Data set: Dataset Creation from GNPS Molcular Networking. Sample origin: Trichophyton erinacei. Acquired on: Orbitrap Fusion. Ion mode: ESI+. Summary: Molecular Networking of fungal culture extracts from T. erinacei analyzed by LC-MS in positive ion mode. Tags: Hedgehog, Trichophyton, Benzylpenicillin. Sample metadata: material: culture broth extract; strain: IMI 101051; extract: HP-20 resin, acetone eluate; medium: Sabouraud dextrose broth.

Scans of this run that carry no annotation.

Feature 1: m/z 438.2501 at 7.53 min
mz <- c(253.051, 339.133, 353.182, 354.220, 381.237, 382.207, 393.289, 410.215, 411.209, 420.197)
intensity <- c(2, 15, 31, 3, 50, 12, 4, 100, 16, 17)

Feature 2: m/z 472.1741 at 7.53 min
mz <- c(210.957, 226.184, 227.158, 256.923, 268.091, 283.163, 284.131, 285.179, 290.363, 302.057, 325.087, 326.322, 327.163, 336.152, 337.198, 338.085, 354.144, 355.180, 355.855, 359.193, 369.137, 371.912, 375.282, 376.189, 382.064, 387.189, 398.329, 415.106, 427.133, 438.176, 444.168, 445.117, 453.227, 454.278, 455.293, 456.191)
intensity <- c(3, 7, 13, 3, 12, 14, 6, 5, 5, 3, 10, 4, 3, 11, 26, 3, 34, 70, 3, 4, 6, 3, 17, 8, 3, 15, 4, 4, 6, 4, 95, 20, 7, 100, 27, 3)

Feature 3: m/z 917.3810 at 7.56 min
mz <- c(286.140, 383.173, 384.162, 535.238, 553.207, 592.253, 632.282, 650.251, 651.431, 707.265, 708.262, 745.342, 774.310, 784.240, 802.256, 803.204, 899.285, 900.296)
intensity <- c(3, 62, 3, 18, 7, 4, 10, 87, 5, 100, 5, 3, 6, 4, 48, 2, 40, 4)

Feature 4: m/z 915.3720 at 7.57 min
mz <- c(399.151, 414.342, 452.702, 535.239, 594.136, 632.184, 648.069, 652.202, 679.962, 726.168, 738.384, 741.117, 755.561, 800.103, 823.260, 831.171, 834.651, 835.879, 843.253, 844.129, 848.367, 849.251, 860.375, 861.276, 862.447, 872.318, 878.408, 879.253, 880.377, 887.283, 896.364, 897.288, 898.270, 900.375, 905.355, 906.114)
intensity <- c(37, 10, 14, 9, 15, 24, 8, 10, 12, 17, 8, 9, 12, 8, 14, 8, 16, 9, 22, 14, 15, 19, 28, 23, 9, 9, 88, 55, 21, 14, 100, 78, 66, 9, 10, 10)

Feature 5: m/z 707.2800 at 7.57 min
mz <- c(250.069, 268.075, 286.132, 287.031, 325.306, 383.211, 384.178, 404.190, 422.195, 423.114, 438.118, 440.156, 535.154, 536.271, 553.239, 554.300, 564.160, 574.233, 592.232, 593.205, 610.190, 650.281, 651.166, 671.252, 672.224, 689.270, 690.239)
intensity <- c(4, 3, 9, 3, 4, 100, 19, 2, 19, 6, 7, 8, 11, 2, 62, 11, 2, 4, 74, 19, 5, 22, 5, 4, 2, 14, 4)

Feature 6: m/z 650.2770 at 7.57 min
mz <- c(211.107, 228.110, 250.027, 268.153, 286.129, 287.076, 297.115, 325.133, 326.142, 365.141, 381.122, 383.191, 384.155, 422.088, 422.997, 438.162, 439.228, 440.217, 441.218, 478.142, 517.116, 535.220, 536.240, 547.265, 548.196, 553.249, 554.211, 563.235, 564.276, 632.279, 633.169)
intensity <- c(3, 4, 4, 9, 43, 4, 3, 32, 5, 7, 2, 72, 13, 7, 2, 9, 2, 57, 12, 3, 3, 31, 8, 6, 4, 100, 20, 38, 6, 8, 3)

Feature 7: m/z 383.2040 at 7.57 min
mz <- c(116.055, 142.096, 171.092, 173.101, 211.147, 268.142, 286.154, 287.102, 296.197)
intensity <- c(5, 3, 8, 16, 5, 5, 100, 13, 6)

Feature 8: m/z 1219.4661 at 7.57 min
mz <- c(593.168, 631.447, 677.927, 694.247, 736.278, 805.194, 822.371, 850.440, 853.198, 895.485, 947.156, 952.189, 976.187, 981.440, 991.260, 992.258, 1021.659, 1047.268, 1065.448, 1072.384, 1104.257, 1105.366, 1117.570, 1119.187, 1122.564, 1157.392, 1173.324, 1174.364, 1175.427, 1176.483, 1183.465, 1184.262, 1191.293, 1192.667, 1201.404, 1202.463)
intensity <- c(2, 2, 3, 3, 3, 6, 5, 5, 3, 3, 3, 3, 4, 4, 6, 9, 5, 3, 3, 4, 9, 12, 2, 3, 4, 6, 2, 4, 6, 5, 14, 6, 5, 5, 100, 41)

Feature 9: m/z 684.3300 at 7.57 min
mz <- c(539.240, 540.297, 541.095, 609.961, 618.394, 619.175, 636.172, 648.327, 649.342, 665.431, 666.283, 667.227, 672.037, 672.826, 675.974)
intensity <- c(3, 8, 2, 5, 7, 3, 3, 13, 6, 4, 100, 42, 2, 2, 3)

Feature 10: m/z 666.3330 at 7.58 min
mz <- c(274.179, 301.169, 310.329, 330.236, 335.277, 419.004, 431.130, 505.140, 518.401, 519.177, 524.333, 540.366, 555.346, 573.290, 580.770, 591.319, 592.256, 602.786, 617.263, 618.239, 619.238, 628.138, 630.370, 631.117, 638.075, 644.138, 647.506, 648.321, 649.231, 652.059, 653.264, 656.734)
intensity <- c(3, 3, 3, 4, 3, 2, 3, 2, 3, 2, 5, 2, 2, 6, 3, 4, 2, 4, 3, 25, 3, 3, 12, 3, 3, 3, 2, 100, 13, 10, 4, 2)

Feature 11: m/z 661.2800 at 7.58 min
mz <- c(377.188, 395.719, 445.206, 462.285, 478.060, 502.130, 519.131, 545.187, 548.171, 549.008, 564.176, 572.413, 582.320, 587.991, 590.250, 595.246, 596.123, 597.291, 598.073, 607.192, 608.430, 617.139, 618.223, 619.233, 624.103, 625.351, 626.381, 632.106, 633.351, 634.386, 637.605, 642.256, 643.199, 644.212, 645.237, 651.553)
intensity <- c(6, 10, 10, 6, 5, 7, 8, 6, 7, 6, 7, 10, 6, 15, 5, 5, 9, 8, 11, 9, 6, 7, 8, 13, 14, 13, 9, 13, 9, 14, 7, 27, 100, 36, 6, 11)

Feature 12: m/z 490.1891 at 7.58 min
mz <- c(165.079, 177.230, 259.844, 261.971, 263.212, 273.027, 291.191, 315.221, 318.134, 318.933, 320.108, 325.212, 331.101, 332.221, 341.184, 343.061, 358.992, 375.245, 375.949, 377.131, 378.260, 444.084, 445.106, 460.937, 462.129, 463.043, 472.228, 473.188)
intensity <- c(7, 4, 4, 4, 4, 5, 5, 6, 19, 5, 34, 5, 5, 12, 5, 3, 8, 13, 6, 7, 5, 36, 12, 12, 78, 4, 100, 5)
